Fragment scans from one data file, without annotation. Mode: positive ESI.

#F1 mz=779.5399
<pre>
(98.9829, 2.96)
(184.0727, 90.43)
(185.0771, 13.50)
(186.0781, 4.06)
(779.5389, 100.00)
</pre>

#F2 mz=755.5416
<pre>
(184.0726, 100.00)
(185.0764, 11.96)
(755.5386, 92.82)
</pre>

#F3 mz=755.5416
<pre>
(184.0719, 100.00)
(185.0756, 7.86)
(755.5389, 93.85)
</pre>

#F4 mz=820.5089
<pre>
(86.0956, 3.03)
(90.9775, 3.42)
(146.9826, 3.59)
(569.4490, 4.88)
(693.4446, 7.05)
(752.5182, 100.00)
(753.5214, 30.74)
(820.5073, 39.92)
</pre>

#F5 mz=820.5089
<pre>
(693.4451, 7.83)
(752.5189, 100.00)
(753.5225, 20.91)
(820.5066, 19.38)
</pre>

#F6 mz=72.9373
<pre>
(41.0385, 14.37)
(42.0353, 7.07)
(42.6826, 1.41)
(43.0191, 1.91)
(44.9982, 2.14)
(45.0340, 15.94)
(45.0538, 2.78)
(55.9348, 46.19)
(72.9371, 100.00)
</pre>

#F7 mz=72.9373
<pre>
(44.0501, 31.35)
(45.0151, 17.80)
(45.0343, 87.30)
(45.0523, 33.42)
(55.9347, 44.53)
(56.0487, 12.29)
(69.9378, 4.21)
(72.9372, 100.00)
</pre>

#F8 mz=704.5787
<pre>
(184.0728, 100.00)
(185.0751, 16.67)
(704.5762, 22.03)
</pre>

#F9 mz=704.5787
<pre>
(184.0724, 100.00)
(185.0752, 12.50)
(704.5771, 19.41)
</pre>

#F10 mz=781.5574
<pre>
(184.0727, 100.00)
(185.0757, 9.36)
(781.5551, 78.86)
</pre>

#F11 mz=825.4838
<pre>
(184.0723, 6.83)
(273.9879, 4.50)
(305.9788, 17.02)
(306.9776, 2.94)
(393.9488, 2.89)
(482.2532, 3.70)
(542.4871, 2.69)
(557.8129, 2.69)
(614.4838, 2.32)
(644.4435, 2.01)
(666.4822, 3.64)
(667.4797, 2.10)
(707.5389, 3.58)
(720.4065, 2.36)
(725.5570, 16.55)
(726.5569, 10.41)
(734.0396, 3.12)
(747.5102, 2.35)
(793.9817, 3.41)
(807.4656, 2.18)
(808.5791, 2.12)
(825.4817, 100.00)
</pre>

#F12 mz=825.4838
<pre>
(184.0709, 4.74)
(305.9812, 15.39)
(525.2512, 2.92)
(553.1374, 1.45)
(641.1600, 1.38)
(648.4637, 2.60)
(666.4838, 1.51)
(667.4844, 2.42)
(720.3929, 2.02)
(725.5594, 17.58)
(725.7318, 1.52)
(726.5552, 8.01)
(726.6135, 1.70)
(772.0035, 2.38)
(776.4114, 1.62)
(779.9662, 1.55)
(804.7394, 2.75)
(807.4675, 2.45)
(807.4984, 1.50)
(808.4756, 2.09)
(808.5825, 4.20)
(825.4811, 100.00)
</pre>

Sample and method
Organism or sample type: Homo sapiens
Mass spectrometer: 6545 Q-TOF LC/MS
Dataset: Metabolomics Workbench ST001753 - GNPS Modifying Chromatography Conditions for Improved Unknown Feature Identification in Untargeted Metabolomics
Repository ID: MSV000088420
